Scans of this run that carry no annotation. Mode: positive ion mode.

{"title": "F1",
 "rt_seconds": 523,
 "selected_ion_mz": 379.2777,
 "peaks": [[379.2829,100],[295.1930,28],[277.1811,19],[331.2118,17],[313.2034,15],[361.2892,12],[377.3145,11],[251.1540,9],[301.2144,9],[340.2064,8],[254.0981,8],[373.1712,7],[196.0860,7],[284.1719,7],[359.2840,7],[121.9446,7],[125.8614,7],[323.7043,7],[319.7631,7],[158.9704,6],[280.1700,6],[119.0867,6],[353.2027,6],[360.1113,6],[157.1064,6],[232.1684,6],[278.2211,6],[316.8761,6]]}

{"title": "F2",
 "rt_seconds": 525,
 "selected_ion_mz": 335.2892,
 "peaks": [[335.2917,100],[333.2455,12],[285.2222,11],[313.2045,10],[134.1044,10],[204.1011,8],[171.1218,8],[276.2825,8],[246.1098,8],[322.1272,7],[225.1621,7],[252.1413,7],[276.7161,7],[168.0994,7],[295.1973,7],[242.0674,6],[304.1179,6],[331.2131,6],[202.1297,6],[314.2069,6],[333.1654,6],[179.1773,6],[128.9866,6],[148.9890,6],[189.0927,6],[229.1216,6],[176.1335,6],[240.0588,6]]}

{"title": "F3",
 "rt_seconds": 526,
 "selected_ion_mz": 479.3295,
 "peaks": [[479.3352,100],[179.0671,35],[151.0365,19],[375.2844,13],[289.2461,12],[379.2882,9],[164.0843,9],[445.3271,6],[477.3204,6],[439.3160,5],[273.1485,5],[385.1698,5],[476.3310,5],[349.1278,4],[427.3168,4],[441.1615,4],[139.0586,4],[167.0379,4],[231.0992,4],[335.2904,4],[196.0693,4],[225.0844,4],[266.1934,4],[210.0814,4],[358.2630,4],[295.1570,4],[295.3006,4],[318.7105,4]]}

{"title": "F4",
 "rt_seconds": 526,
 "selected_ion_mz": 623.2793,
 "peaks": [[623.2825,100],[513.3162,27],[559.2381,19],[551.2642,15],[550.2557,14],[485.2240,12],[531.2318,12],[532.2421,12],[523.1819,12],[441.2681,11],[514.3371,11],[522.2489,10],[560.2272,10],[545.3498,10],[361.2756,9],[605.2766,9],[523.2242,9],[621.4265,9],[173.0983,9],[490.2257,9],[343.9945,9],[480.2505,9],[474.2848,8],[580.4691,8],[553.2706,8],[381.2308,8],[473.2959,8],[521.1934,8]]}

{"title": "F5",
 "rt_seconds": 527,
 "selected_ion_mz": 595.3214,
 "peaks": [[595.3267,100],[522.2966,20],[567.2971,17],[476.2505,13],[479.2402,12],[593.2698,11],[568.3039,11],[421.2334,10],[493.2669,8],[428.2538,7],[270.2877,7],[184.8850,6],[117.0710,6],[494.2600,6],[125.0994,6],[165.1295,6],[301.2127,5],[581.3638,5],[127.1172,5],[289.0713,5],[400.7298,5],[407.2224,5],[313.2268,5],[225.1053,5],[525.3232,5],[574.4857,5],[235.1195,5],[340.2798,5]]}

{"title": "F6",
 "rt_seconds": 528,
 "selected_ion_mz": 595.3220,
 "peaks": [[595.3262,100],[522.2938,21],[421.2423,16],[479.2434,9],[567.2997,9],[593.2692,9],[523.3085,7],[568.3034,7],[433.2460,7],[494.2704,6],[495.3010,6],[512.3381,6],[493.2577,6],[535.3076,6],[263.1012,5],[550.2830,5],[518.8698,5],[193.1594,5],[294.0773,5],[508.2770,5],[422.2476,5],[504.2220,4],[465.2859,4],[441.8012,4],[407.2504,4],[492.3288,4],[400.0920,4],[424.2517,4]]}

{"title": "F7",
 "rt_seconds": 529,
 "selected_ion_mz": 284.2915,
 "peaks": [[284.2941,100],[177.1617,11],[247.2367,10],[111.0826,8],[265.2548,8],[163.1487,8],[242.2594,7],[267.1718,7],[135.1183,7],[215.1193,7],[161.0046,7],[88.1119,7],[279.1349,6],[177.1439,6],[200.1691,6],[139.1079,6],[156.8969,6],[167.1357,6],[196.1808,6],[158.1659,5],[95.0864,5],[116.1147,5],[269.1436,5],[209.1938,5],[189.1419,5],[282.2761,5]]}

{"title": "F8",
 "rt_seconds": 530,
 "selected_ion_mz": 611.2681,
 "peaks": [[609.2678,100],[611.2753,58],[529.3514,58],[327.2278,21],[530.3483,20],[527.3439,17],[445.2906,15],[550.2543,14],[535.2552,13],[226.9456,13],[609.4076,13],[495.2995,11],[125.0931,11],[485.3365,11],[133.0646,10],[147.1218,10],[175.1127,10],[565.2760,10],[365.6697,10],[471.7482,10],[371.2054,9],[343.2086,9],[328.2393,9],[528.3418,9],[551.2672,9],[496.3200,9],[137.1361,8],[190.1616,8]]}

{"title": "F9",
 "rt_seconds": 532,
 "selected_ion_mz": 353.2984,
 "peaks": [[353.3024,100],[351.2886,31],[295.2733,10],[156.9792,8],[243.1369,7],[311.2433,7],[215.0201,7],[146.0687,7],[255.2013,7],[248.9499,6],[303.2653,6],[313.3079,6],[149.0983,6],[272.1495,6],[213.1824,6],[302.2528,6],[109.1014,6],[165.1654,6],[295.2972,6],[335.1920,6],[228.0414,6],[309.6687,6],[331.2976,6],[267.1815,5],[303.1087,5],[333.1981,5],[351.0963,5],[220.9335,5]]}

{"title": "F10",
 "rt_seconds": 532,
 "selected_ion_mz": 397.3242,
 "peaks": [[397.3268,100],[395.2508,14],[327.2236,9],[145.1129,8],[241.1547,8],[320.2260,8],[107.0817,7],[391.2640,7],[295.2459,7],[269.1959,6],[374.1986,6],[95.0836,6],[197.0404,6],[257.1946,6],[395.2254,6],[331.1703,6],[382.3360,6],[174.0923,6],[394.4436,6],[181.0969,6],[341.1690,6],[395.3293,6],[378.3199,6],[173.0958,6],[193.2065,6],[205.0320,6],[368.7361,6],[379.3213,6]]}

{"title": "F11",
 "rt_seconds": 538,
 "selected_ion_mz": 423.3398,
 "peaks": [[423.3426,100],[295.1910,16],[401.7223,12],[166.1951,11],[116.0545,11],[204.1038,11],[137.0567,10],[334.7073,10],[183.0627,10],[213.1578,10],[135.0833,9],[135.1180,9],[161.1318,9],[291.1798,9],[421.4500,9],[173.0878,9],[273.1813,9],[288.9235,9],[296.1981,9],[404.8158,9],[164.9683,9],[199.0289,9],[293.3098,9],[383.1718,9],[105.0686,8],[153.0908,8],[175.1099,8],[397.2549,8]]}

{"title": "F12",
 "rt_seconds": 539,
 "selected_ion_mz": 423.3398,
 "peaks": [[423.3436,100],[220.9322,10],[288.9229,10],[235.1240,9],[362.9492,8],[133.1002,7],[154.0873,7],[360.7874,7],[110.0596,7],[153.1647,7],[161.1367,7],[169.0812,7],[321.1487,6],[370.7794,6],[379.2123,6],[312.3394,6],[403.3153,6],[286.9161,6],[260.1617,6],[292.3015,6],[293.2142,6],[147.1143,6],[387.1172,6],[421.3124,6],[219.9273,6],[365.2355,6],[128.0636,6],[212.8685,6]]}

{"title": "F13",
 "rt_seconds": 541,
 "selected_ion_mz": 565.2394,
 "peaks": [[565.2440,100],[537.2481,29],[503.2426,24],[521.2476,20],[452.2151,18],[522.2568,17],[421.2393,16],[538.2651,14],[504.2442,13],[477.1858,13],[477.2178,11],[294.9413,11],[493.2581,11],[463.1745,11],[430.9236,10],[492.2177,10],[424.2186,10],[363.7043,10],[494.2603,9],[475.2467,9],[526.8246,8],[562.5312,8],[538.4089,8],[150.0524,8],[109.0617,8],[309.2132,8],[413.8720,8],[422.2414,8]]}

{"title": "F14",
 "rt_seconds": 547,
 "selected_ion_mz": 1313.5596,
 "peaks": [[669.2802,100],[667.2816,96],[670.2828,35],[668.2839,33],[671.2855,7],[587.3543,7],[588.3611,4]]}

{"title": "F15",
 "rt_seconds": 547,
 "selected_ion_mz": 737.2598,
 "peaks": [[587.3531,100],[669.2796,96],[667.2858,76],[668.2805,65],[670.2753,45],[527.3340,37],[735.4840,24],[588.3522,20],[607.2545,18],[528.3257,16],[671.2801,16],[609.2452,13],[474.2812,13],[735.2794,12],[737.2634,12],[400.1998,10],[538.8063,10],[419.7274,10],[183.1031,10],[232.1168,10],[420.3067,10],[363.1580,10],[431.2927,10],[344.0570,9],[226.9515,9],[158.9578,9],[312.2446,9],[670.0181,9]]}

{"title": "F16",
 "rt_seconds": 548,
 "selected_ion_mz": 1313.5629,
 "peaks": [[667.2806,100],[669.2794,87],[668.2831,38],[670.2822,34],[587.3524,10],[671.2820,7]]}

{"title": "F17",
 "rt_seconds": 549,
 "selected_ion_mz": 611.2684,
 "peaks": [[611.2735,100],[609.2744,99],[529.3505,7]]}

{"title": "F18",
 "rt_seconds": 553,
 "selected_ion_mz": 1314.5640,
 "peaks": [[669.2798,100],[667.2823,82],[670.2866,43],[668.2821,30],[587.3531,10],[671.2824,8],[541.9019,8],[670.6008,8],[1262.7852,7],[226.9516,7],[1313.0217,7],[908.0613,6],[163.1177,6],[583.1336,6],[281.9418,6],[814.9864,5],[1002.6792,5],[537.3154,5],[1128.3583,5],[308.0491,5],[507.2982,5],[508.1583,5],[847.6896,5],[936.4995,5],[100.9960,5],[519.1874,5],[588.3525,5],[667.3893,5]]}

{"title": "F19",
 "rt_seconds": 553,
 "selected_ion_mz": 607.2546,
 "peaks": [[581.3090,100],[529.3474,99],[607.2597,83],[527.3383,78],[522.2977,52],[479.2491,51],[510.3276,42],[421.2274,41],[530.3588,39],[422.2346,38],[480.3028,35],[493.2568,33],[507.2803,32],[605.5891,30],[512.3304,28],[175.0363,27],[243.1803,26],[528.3254,26],[151.1125,26],[495.3986,26],[523.3209,25],[284.9711,25],[183.0951,24],[367.3729,24],[370.8450,24],[411.7534,24],[425.3450,24],[580.7281,24]]}

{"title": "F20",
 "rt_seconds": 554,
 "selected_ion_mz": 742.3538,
 "peaks": [[724.3511,100],[725.3508,54],[634.3134,40],[726.3569,22],[742.3609,21],[670.2749,20],[650.2985,19],[678.6447,17],[501.2140,15],[709.4720,14],[707.3398,13],[325.2354,13],[708.9587,13],[469.7791,12],[107.0837,12],[167.1048,12],[158.9730,12],[466.2209,12],[227.0626,12],[130.0353,12],[382.3120,11],[393.2854,11],[229.0795,11],[365.6659,11],[636.3161,11],[502.2478,11],[429.8022,11],[401.9420,10]]}

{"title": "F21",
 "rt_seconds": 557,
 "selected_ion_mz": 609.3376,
 "peaks": [[609.3422,100],[522.2990,8],[581.3073,8],[607.2586,8],[421.2345,7],[529.3528,6],[422.2411,5],[527.3359,5],[530.3553,4],[582.3177,4],[476.2560,3],[523.3057,3],[528.3379,3],[479.2480,3],[535.3026,2],[500.1279,2],[537.3181,2],[169.0297,2],[493.2537,2],[586.9852,2],[564.3178,2],[407.2105,2],[531.3510,2],[507.2731,2],[189.0052,2],[554.2811,2],[580.3026,2],[248.9437,2]]}

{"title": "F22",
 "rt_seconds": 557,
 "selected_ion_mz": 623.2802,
 "peaks": [[623.2850,100],[550.2567,39],[551.2570,12],[436.2113,11],[155.1096,10],[535.2267,10],[295.0477,10],[563.0986,10],[413.2654,9],[146.8443,9],[548.9302,9],[95.0496,9],[249.2202,9],[451.2603,9],[621.2301,9],[551.3764,9],[563.2639,9],[217.1237,9],[233.1158,9],[340.3571,9],[425.2097,8],[621.4903,8],[116.0525,8],[252.8751,8],[565.2780,8],[449.2149,8],[471.3637,8],[619.9213,8]]}

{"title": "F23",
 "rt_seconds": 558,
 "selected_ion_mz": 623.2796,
 "peaks": [[623.2856,100],[550.2595,26],[551.2577,19],[596.2457,12],[463.2114,11],[535.2689,10],[516.8362,10],[621.4117,9],[620.4116,9],[536.7296,8],[145.1056,8],[275.0828,8],[352.8985,8],[111.1166,7],[488.7670,7],[158.9654,7],[401.2319,7],[537.1169,7],[565.5616,7],[124.0856,7],[478.2437,7],[595.2812,7],[621.2897,7],[143.0939,7],[271.1653,7],[422.2923,7],[455.2771,7],[473.2277,7]]}

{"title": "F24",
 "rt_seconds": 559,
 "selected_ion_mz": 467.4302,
 "peaks": [[467.4328,100],[465.4730,11],[143.1177,9],[232.1290,9],[319.2223,9],[422.2023,8],[464.7323,8],[241.1608,7],[333.9687,7],[216.0574,7],[218.1924,7],[222.0816,7],[404.4757,7],[278.2079,7],[215.0229,7],[465.3365,7],[411.2365,6],[147.1217,6],[224.0613,6],[135.1181,6],[178.8992,6],[205.1573,6],[187.0673,6],[293.2878,6],[350.3730,6],[371.7922,6],[392.8836,6],[447.3281,6]]}

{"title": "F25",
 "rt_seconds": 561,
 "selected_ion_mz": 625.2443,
 "peaks": [[625.2436,100],[623.2803,27],[550.2520,21],[551.2590,20],[169.0502,13],[136.9635,13],[174.0895,12],[47.0534,11],[432.8437,11],[299.1603,11],[111.1208,11],[399.2407,11],[609.3977,11],[319.1474,10],[382.2844,10],[581.2985,10],[431.2099,10],[262.2462,9],[536.2371,9],[239.1066,9],[310.8568,9],[477.2346,9],[482.4465,9],[220.9303,9],[549.0927,9],[617.7271,9],[373.2633,9],[424.3231,9]]}

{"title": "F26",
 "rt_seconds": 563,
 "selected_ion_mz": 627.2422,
 "peaks": [[625.2545,100],[627.2488,86],[624.2834,18],[288.9240,18],[237.1471,12],[512.3391,12],[536.2131,12],[267.1066,11],[133.0989,11],[203.0900,11],[534.2975,11],[550.2667,11],[301.1849,10],[90.9745,10],[277.1398,10],[523.2584,10],[232.1289,10],[375.2155,10],[463.1759,10],[505.2772,10],[424.8933,10],[341.1945,9],[363.1239,9],[537.2598,9],[609.3857,9],[615.5131,9],[624.6373,9],[624.3588,9]]}

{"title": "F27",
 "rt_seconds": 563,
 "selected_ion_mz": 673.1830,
 "peaks": [[511.3397,100],[673.1890,49],[512.3435,33],[593.2594,26],[591.2636,24],[341.2092,20],[671.1951,20],[359.2243,16],[642.4139,15],[592.2693,14],[594.2625,13],[670.2919,13],[669.2874,13],[513.3394,12],[146.9696,11],[515.3801,10],[174.1079,10],[595.2759,10],[475.5468,10],[529.3345,10],[540.7994,9],[671.2750,9],[642.9285,9],[179.1415,8],[215.1805,8],[191.1040,8],[392.2683,8],[512.7783,8]]}

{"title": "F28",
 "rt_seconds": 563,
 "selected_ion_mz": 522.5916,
 "peaks": [[522.5961,100],[519.3640,19],[270.3128,18],[461.0324,13],[507.5157,12],[179.9789,12],[514.8064,11],[150.9828,11],[320.8699,10],[433.7224,10],[359.2543,10],[142.9381,10],[303.0565,10],[143.0843,9],[256.1836,9],[475.3471,9],[492.2668,9],[127.1104,9],[214.1511,9],[292.0261,9],[389.8398,9],[433.1299,9],[486.3716,8],[401.2198,8],[479.3477,8],[271.1095,8],[384.8455,8],[520.5984,8]]}

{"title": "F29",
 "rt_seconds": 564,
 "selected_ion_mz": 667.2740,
 "peaks": [[667.2783,100],[527.3329,39],[587.3524,38],[665.2689,20],[588.3583,18],[664.8767,15],[665.4345,13],[511.3331,13],[591.2745,13],[663.4496,12],[664.9474,12],[585.3407,12],[528.3302,10],[203.1526,10],[371.2860,10],[505.3268,9],[648.3983,9],[529.3619,8],[192.1153,8],[525.3051,8],[664.0507,8],[241.0652,8],[288.9279,8],[642.6740,8],[163.1076,8],[277.1699,8],[315.0966,8],[317.2129,7]]}

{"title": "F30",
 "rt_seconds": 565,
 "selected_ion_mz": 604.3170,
 "peaks": [[529.3547,100],[571.2781,61],[527.3234,45],[525.3154,43],[570.2783,40],[319.2296,35],[281.2038,33],[275.2051,29],[569.2764,28],[240.1760,27],[509.3346,27],[218.0838,27],[541.3693,27],[125.0990,26],[151.1093,26],[165.1266,26],[249.1573,26],[163.0415,26],[337.2394,26],[209.1162,25],[222.1707,25],[445.3058,25],[523.2817,25],[155.1071,24],[229.1608,24],[362.2297,24],[143.0702,23],[173.8691,23]]}

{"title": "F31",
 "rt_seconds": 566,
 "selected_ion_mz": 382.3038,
 "peaks": [[382.3065,100],[212.0679,8],[127.1150,6],[273.0334,6],[339.8247,6],[146.1095,6],[343.9391,5],[77.0174,5],[233.1977,5],[295.2424,5],[305.1147,5],[185.1340,5],[367.3411,5],[172.1282,5],[121.0364,5],[184.8938,5],[380.3142,5],[237.1564,4],[301.2817,4],[107.9650,4],[213.1708,4],[239.1252,4],[271.0801,4],[184.1226,4],[366.4083,4],[337.2868,4],[365.3109,4],[201.0784,4]]}

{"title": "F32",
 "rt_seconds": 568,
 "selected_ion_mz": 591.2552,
 "peaks": [[591.2629,100],[512.3464,62],[511.3418,57],[147.1185,24],[509.3281,19],[589.2323,19],[560.3138,17],[589.3881,17],[165.1243,17],[193.1704,16],[237.1257,16],[588.4684,15],[226.9514,15],[515.3258,15],[522.3255,14],[183.1704,14],[211.1124,14],[424.3314,14],[161.1333,13],[257.0731,13],[445.3824,13],[191.0820,13],[341.2092,13],[503.2525,13],[125.0499,13],[150.1012,13],[315.1635,13],[514.3684,13]]}

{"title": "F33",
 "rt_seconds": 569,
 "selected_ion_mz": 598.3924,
 "peaks": [[598.3911,100],[596.4747,18],[596.2668,16],[595.4727,14],[505.3130,14],[578.4786,14],[596.6345,13],[158.9668,12],[252.8717,12],[587.9046,12],[258.9114,12],[567.2572,12],[173.1297,11],[214.1832,11],[307.0821,11],[314.8491,11],[294.2684,11],[550.2548,11],[588.4322,11],[319.2151,10],[362.9291,10],[513.3173,10],[125.1345,10],[142.1194,10],[228.0292,10],[249.1634,10],[497.2207,10],[268.2985,10]]}

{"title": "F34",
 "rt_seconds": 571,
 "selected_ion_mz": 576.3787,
 "peaks": [[576.3848,100],[573.9059,17],[574.4132,13],[573.4008,10],[573.3735,9],[123.1144,8],[574.4651,7],[442.8689,7],[249.1633,7],[342.3535,7],[367.2162,7],[342.1878,7],[152.1515,6],[210.1188,6],[366.3319,6],[402.2928,6],[399.2288,6],[189.0214,6],[276.1466,6],[372.8904,6],[382.6892,6],[125.0966,6],[490.3917,6],[133.0874,5],[513.9531,5],[539.4024,5],[177.1067,5],[241.0031,5]]}

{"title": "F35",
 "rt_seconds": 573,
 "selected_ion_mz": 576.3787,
 "peaks": [[576.3849,100],[573.3950,12],[574.4067,11],[574.3501,7],[304.8884,6],[573.8996,5],[130.9742,5],[409.6674,4],[574.4663,4],[413.8354,4],[225.0931,4],[239.1834,4],[226.9521,4],[396.2397,4],[203.0444,3],[264.2741,3],[516.2972,3],[521.8748,3],[527.7841,3],[404.3871,3],[291.2815,3],[347.9144,3],[565.4378,3],[574.3036,3],[196.9256,3],[240.2311,3],[565.8964,3],[410.1873,3]]}

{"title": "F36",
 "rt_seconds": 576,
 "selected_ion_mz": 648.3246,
 "peaks": [[511.3380,100],[648.3331,31],[646.3331,28],[183.1367,19],[326.3343,19],[569.2787,18],[591.2618,18],[512.3445,17],[156.1125,16],[571.2819,15],[125.0944,15],[572.2812,15],[193.1594,14],[133.1023,14],[593.2578,13],[137.0964,12],[155.1016,12],[607.2724,12],[307.1483,12],[592.2559,12],[645.5504,12],[573.2887,12],[453.3340,11],[226.9515,11],[44.9477,11],[158.9603,11],[290.8844,11],[330.8804,11]]}

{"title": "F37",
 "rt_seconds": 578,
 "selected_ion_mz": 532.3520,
 "peaks": [[532.3561,100],[367.3199,15],[296.1662,14],[395.2357,12],[208.1499,12],[362.1874,11],[373.7093,10],[445.7252,10],[467.2151,10],[493.2606,10],[525.0397,10],[487.9132,10],[262.1945,10],[529.8805,10],[399.9249,9],[529.6102,9],[530.4242,9],[141.0866,9],[291.2170,9],[514.4539,9],[405.2522,9],[417.2191,9],[308.2199,8],[433.3409,8],[416.2521,8],[163.1201,8],[202.9991,8],[274.0799,8]]}

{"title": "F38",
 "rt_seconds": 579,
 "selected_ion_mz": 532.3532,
 "peaks": [[532.3566,100],[529.3264,13],[529.3770,11],[530.3852,11],[522.7074,11],[358.2777,10],[395.7289,10],[529.8851,9],[442.8348,9],[202.1436,9],[364.3080,9],[401.2953,8],[528.3926,8],[142.0718,8],[188.0975,8],[528.3377,8],[474.2063,8],[528.4567,8],[135.0439,7],[302.8831,7],[445.3724,7],[481.2537,7],[245.0864,7],[471.2982,7],[530.3301,7],[226.9516,7],[138.0791,6],[478.5373,6]]}

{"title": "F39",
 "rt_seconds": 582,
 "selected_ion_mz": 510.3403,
 "peaks": [[510.3436,100],[508.5809,48],[508.5445,37],[124.8941,11],[231.7529,11],[241.1266,10],[357.2513,10],[366.7204,10],[409.2003,10],[214.0781,10],[107.0877,10],[499.3484,10],[507.3413,10],[263.1687,9],[382.8253,9],[397.2546,8],[348.2746,8],[216.8946,8],[508.3510,8],[313.2686,8],[282.3058,8],[300.2252,8],[306.8865,8],[307.2039,8],[397.0721,8],[493.5391,8],[467.3399,7],[499.8508,7]]}

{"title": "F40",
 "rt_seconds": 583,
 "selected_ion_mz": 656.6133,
 "peaks": [[656.6177,100],[639.6055,30],[401.1504,29],[638.6037,26],[282.2798,25],[264.2644,19],[636.1978,17],[635.1915,15],[300.2874,14],[654.2858,14],[265.2538,13],[653.2858,12],[620.5938,11],[637.2005,11],[511.3452,11],[512.3358,10],[595.2788,10],[640.6175,10],[226.9564,9],[245.0336,9],[621.5978,8],[131.1178,8],[270.2733,8],[589.3209,8],[402.1576,8],[590.4666,8],[248.0538,8],[400.2617,8]]}

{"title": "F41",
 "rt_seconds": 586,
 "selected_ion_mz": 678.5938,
 "peaks": [[678.5967,100],[676.1808,37],[675.1895,35],[593.2734,21],[511.3445,14],[468.7656,13],[676.5978,13],[653.4386,13],[384.2172,13],[594.2689,13],[675.4775,12],[219.1460,12],[248.1810,12],[472.9159,11],[660.4904,11],[512.3356,10],[550.3949,10],[595.2747,10],[633.1826,10],[265.2686,10],[168.8459,10],[389.3123,10],[452.2879,10],[293.8725,9],[381.3123,9],[607.2602,9],[205.1202,9],[155.1070,9]]}

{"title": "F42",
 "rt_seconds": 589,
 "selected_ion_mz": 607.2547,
 "peaks": [[529.3469,100],[530.3518,24],[607.2562,18],[495.3056,8],[413.2326,8],[605.4019,7],[471.3459,6],[577.2318,6],[237.1563,6],[149.0971,6],[498.0287,6],[157.1063,6],[370.8792,6],[127.1114,6],[194.1620,6],[319.2186,6],[527.9766,6],[445.2876,6],[569.2815,6],[207.0746,5],[311.2535,5],[336.9395,5],[526.3315,5],[605.4183,5],[429.9091,5],[257.1433,5],[308.1048,5],[571.4458,5]]}

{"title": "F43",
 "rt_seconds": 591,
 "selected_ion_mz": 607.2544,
 "peaks": [[529.3466,100],[607.2514,44],[605.4901,26],[530.3624,21],[319.2365,18],[604.4993,17],[527.3391,17],[589.2582,16],[509.3208,15],[231.1428,14],[422.2309,14],[492.1522,14],[509.0334,14],[421.8179,14],[495.8326,14],[141.0891,13],[191.1426,13],[569.3118,13],[495.2744,13],[282.2994,13],[309.0699,12],[385.2191,12],[149.0987,12],[193.1566,12],[552.2363,12],[552.5825,12],[136.0752,12],[349.2525,12]]}

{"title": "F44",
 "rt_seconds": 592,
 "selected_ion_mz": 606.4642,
 "peaks": [[529.3455,100],[606.4702,97],[251.1403,50],[603.4056,48],[477.2280,48],[161.1055,44],[602.3800,44],[323.3427,44],[215.1484,41],[578.2364,41],[151.1075,39],[152.9554,39],[458.2844,39],[184.8877,38],[287.1995,38],[231.1370,37],[141.0891,36],[363.1960,36],[429.2821,36],[472.9238,35],[525.3001,35],[534.4125,35],[235.1621,34],[323.2532,33],[529.2397,33],[166.0694,33],[349.2673,33],[351.1259,33]]}

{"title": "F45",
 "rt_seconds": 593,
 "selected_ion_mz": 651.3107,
 "peaks": [[651.3160,100],[559.2673,16],[633.3028,7],[587.2607,7],[549.2861,6],[561.2959,4],[579.2970,4],[560.2695,4],[562.2969,4],[531.2347,4],[634.3055,3],[550.2869,3],[591.2527,3],[647.4380,3],[499.2120,3],[638.6086,3],[605.2864,2],[486.2137,2],[503.2402,2],[593.2697,2],[648.5173,2],[518.2303,2],[282.2754,2],[421.2296,2],[476.2469,2],[511.3396,2],[477.2291,2],[633.1775,2]]}

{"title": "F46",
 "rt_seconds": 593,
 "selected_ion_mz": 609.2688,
 "peaks": [[609.2739,100],[529.3447,40],[607.2595,25],[530.3544,19],[606.4652,8],[477.1668,8],[200.0353,8],[163.1125,8],[607.4758,8],[149.0568,7],[471.3284,7],[531.2100,7],[221.1451,7],[539.3883,7],[542.0958,7],[122.0698,7],[527.3332,7],[575.7070,7],[606.5978,7],[149.0970,7],[606.4072,7],[243.1373,7],[359.1635,7],[561.3280,7],[177.0907,6],[336.9101,6],[358.2023,6],[459.1111,6]]}

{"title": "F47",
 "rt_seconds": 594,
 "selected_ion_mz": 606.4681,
 "peaks": [[529.3442,100],[603.4108,47],[167.0043,41],[606.4670,39],[602.8389,36],[604.4073,35],[412.3711,33],[591.4871,33],[520.3348,32],[263.1204,30],[200.9512,30],[251.2600,30],[564.6857,30],[603.8233,30],[425.1433,29],[472.9095,28],[226.9580,27],[517.2611,27],[123.9860,27],[176.1570,27],[333.1287,27],[576.8871,27],[577.4004,27],[341.8600,26],[397.2824,26],[451.2849,26],[487.3990,26],[532.4126,26]]}

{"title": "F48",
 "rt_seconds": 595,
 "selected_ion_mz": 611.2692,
 "peaks": [[609.2766,100],[611.2755,75],[529.3541,28],[530.3473,16],[595.2252,11],[390.1463,10],[452.2199,9],[568.4617,9],[530.2151,8],[576.3042,8],[551.5112,8],[576.2629,8],[336.9394,8],[458.3055,8],[482.3678,8],[608.4775,8],[200.9512,8],[461.3143,8],[225.0723,7],[209.1102,7],[273.2338,7],[201.9541,7],[597.3247,7],[607.2451,7],[263.1365,7],[558.2625,7],[573.2075,7],[288.1953,7]]}

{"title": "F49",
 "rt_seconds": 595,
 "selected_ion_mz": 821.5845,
 "peaks": [[821.5958,100],[226.9503,13],[511.2538,13],[565.3434,11],[651.4318,10],[308.2690,10],[409.2327,9],[536.8491,9],[450.3891,9],[199.1468,8],[381.3004,8],[762.5327,8],[119.0844,8],[388.8500,8],[400.8808,8],[597.4706,8],[812.0053,8],[154.9929,8],[619.4150,8],[218.9308,8],[223.1326,8],[563.3198,8],[818.5122,8],[168.8950,8],[327.9182,8],[568.2861,8],[184.8930,7],[230.9326,7]]}

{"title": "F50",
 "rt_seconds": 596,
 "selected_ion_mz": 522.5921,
 "peaks": [[522.5973,100],[388.8542,4],[520.3298,4],[184.8859,4],[456.8370,4],[519.9767,3],[318.8775,3],[520.8076,3],[173.1507,3],[462.3241,3],[249.2169,3],[493.8182,3],[212.1259,3],[417.2358,3],[119.0823,3],[496.9102,3],[345.1397,3],[268.3051,2],[503.4007,2],[510.1702,2],[468.3693,2],[171.0332,2],[163.1508,2],[385.9905,2],[222.0371,2],[228.0954,2],[362.3242,2],[501.2321,2]]}

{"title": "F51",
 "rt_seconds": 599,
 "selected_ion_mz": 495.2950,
 "peaks": [[495.2999,100],[226.9506,9],[493.3770,6],[158.9642,6],[413.2650,5],[224.1984,4],[492.5524,4],[201.0699,4],[169.9651,4],[425.3695,4],[493.5583,4],[415.2785,3],[433.3786,3],[469.7918,3],[471.8195,3],[271.3160,3],[492.4569,3],[493.2346,3],[185.1341,3],[297.9915,3],[414.2684,3],[383.2659,3],[451.3530,3],[104.0612,3],[208.1099,3],[227.0595,3],[242.2906,3],[395.3532,3]]}

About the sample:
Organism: Cyanobacteria
MS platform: maXis
Preparation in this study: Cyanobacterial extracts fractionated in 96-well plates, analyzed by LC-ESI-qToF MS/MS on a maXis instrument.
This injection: method: LC-ESI-qToF MS/MS, maXis
Title: Cyanobacteria
